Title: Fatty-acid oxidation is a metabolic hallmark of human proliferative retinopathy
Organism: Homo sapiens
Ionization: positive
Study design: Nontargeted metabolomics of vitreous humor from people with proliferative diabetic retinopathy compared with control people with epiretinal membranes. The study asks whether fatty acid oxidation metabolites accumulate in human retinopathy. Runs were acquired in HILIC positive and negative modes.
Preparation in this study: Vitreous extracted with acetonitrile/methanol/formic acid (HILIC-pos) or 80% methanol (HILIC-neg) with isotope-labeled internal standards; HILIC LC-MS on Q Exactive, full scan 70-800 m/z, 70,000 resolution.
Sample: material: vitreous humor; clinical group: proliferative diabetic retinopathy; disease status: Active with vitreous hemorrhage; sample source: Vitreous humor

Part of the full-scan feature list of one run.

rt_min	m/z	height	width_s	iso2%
0.33	158.027	3.6e7	4	-
0.35	212.074	3.3e6	2	-
0.35	77.039	1.9e6	2	-
0.39	114.091	1.8e6	3	-
0.43	198.185	4.2e6	7	-
0.45	74.096	4.4e6	4	-
0.47	114.091	1.9e6	8	-
0.58	158.027	2.5e6	4	-
0.60	74.096	2.5e6	9	-
0.70	198.185	4.1e6	65	-
0.70	124.087	2.0e6	9	-
0.71	214.090	1.6e7	64	-
0.71	158.027	2.6e6	5	-
0.78	158.027	2.7e6	5	-
0.88	124.087	2.2e6	4	-
0.89	158.027	2.6e6	5	-
0.98	158.027	2.7e6	17	-
1.24	124.087	2.3e6	13	-
1.25	158.027	2.6e6	9	-
1.44	158.027	2.6e6	6	-
1.57	124.087	2.2e6	23	-
1.58	198.185	3.1e6	5	-
1.60	369.352	3.5e6	5	3
1.63	219.174	9.1e6	3	1
1.63	610.185	3.2e6	4	29
1.64	536.166	1.1e7	4	24
1.64	663.454	7.4e6	4	10
1.65	621.311	6.9e6	4	7
1.67	637.305	2.1e7	4	6
1.67	214.090	1.3e7	3	-
1.67	654.332	9.9e6	4	6
1.67	371.101	4.1e6	5	14
1.67	419.316	1.9e6	4	-
1.69	531.274	1.3e7	4	6
1.69	391.284	5.8e6	4	3
1.70	363.253	5.3e6	4	2
1.71	149.023	1.9e7	2	-
1.72	172.115	1.9e6	7	4
1.74	149.023	6.3e7	4	1
1.74	279.159	3.0e7	4	1
1.74	205.086	1.5e7	4	-
1.74	484.254	1.3e7	4	4
1.74	199.169	4.0e6	4	-
1.74	111.117	3.4e6	5	-
1.74	269.099	2.8e6	2	-
1.74	506.239	2.4e6	4	-
1.75	163.075	9.2e6	4	-
1.77	269.100	6.4e6	2	4
1.77	249.185	3.6e6	5	-
1.77	531.408	2.2e6	4	-
1.78	149.060	1.3e7	4	-
1.78	315.123	2.0e6	4	-
1.80	452.322	4.5e7	4	3
1.80	119.086	1.4e7	2	-
1.80	369.352	2.2e6	4	-
1.80	413.217	2.1e6	4	-
1.80	435.295	2.0e6	4	-
1.83	123.080	2.3e6	5	-
1.85	119.086	2.2e7	3	-
1.87	267.172	1.8e7	4	2
1.87	211.109	5.2e6	3	-
1.87	98.984	3.6e6	4	-
1.87	155.047	2.0e6	4	-
1.88	432.192	2.5e6	3	-
1.89	291.180	2.5e7	3	-
1.89	308.207	1.3e7	3	-
1.89	163.133	8.9e6	3	-
1.89	173.081	5.5e6	3	-
1.89	273.170	5.1e6	3	4
1.89	217.107	4.4e6	3	-
1.89	313.162	2.6e6	3	-
1.89	145.122	2.3e6	3	-
1.89	255.159	2.3e6	3	-
1.90	123.080	3.5e6	8	-
1.92	119.086	5.2e7	3	-
1.92	135.080	1.8e7	3	-
1.93	415.212	3.4e8	5	3
1.93	432.238	4.9e7	4	3
1.93	281.138	1.8e7	4	1
1.93	399.251	1.5e7	3	2
1.93	437.193	1.0e7	5	3
1.93	460.269	8.9e6	5	5
1.93	295.118	5.4e6	4	-
1.93	397.201	5.1e6	5	4
1.93	107.085	2.4e6	5	-
1.93	163.075	2.2e6	4	16
1.94	119.086	5.0e7	3	-
1.94	228.196	5.9e6	2	-
1.94	453.167	3.4e6	5	10
1.95	338.342	1.9e7	4	2
1.96	119.086	3.6e7	2	-
1.96	387.193	6.3e6	3	-
1.97	226.180	8.4e6	4	-
1.97	244.191	3.9e6	3	-
1.97	285.094	2.1e6	4	-
1.97	209.154	2.0e6	4	-
1.97	383.327	2.0e6	3	-
1.97	208.170	1.9e6	3	-
1.98	290.160	2.1e6	4	-
1.99	478.197	5.0e6	3	4
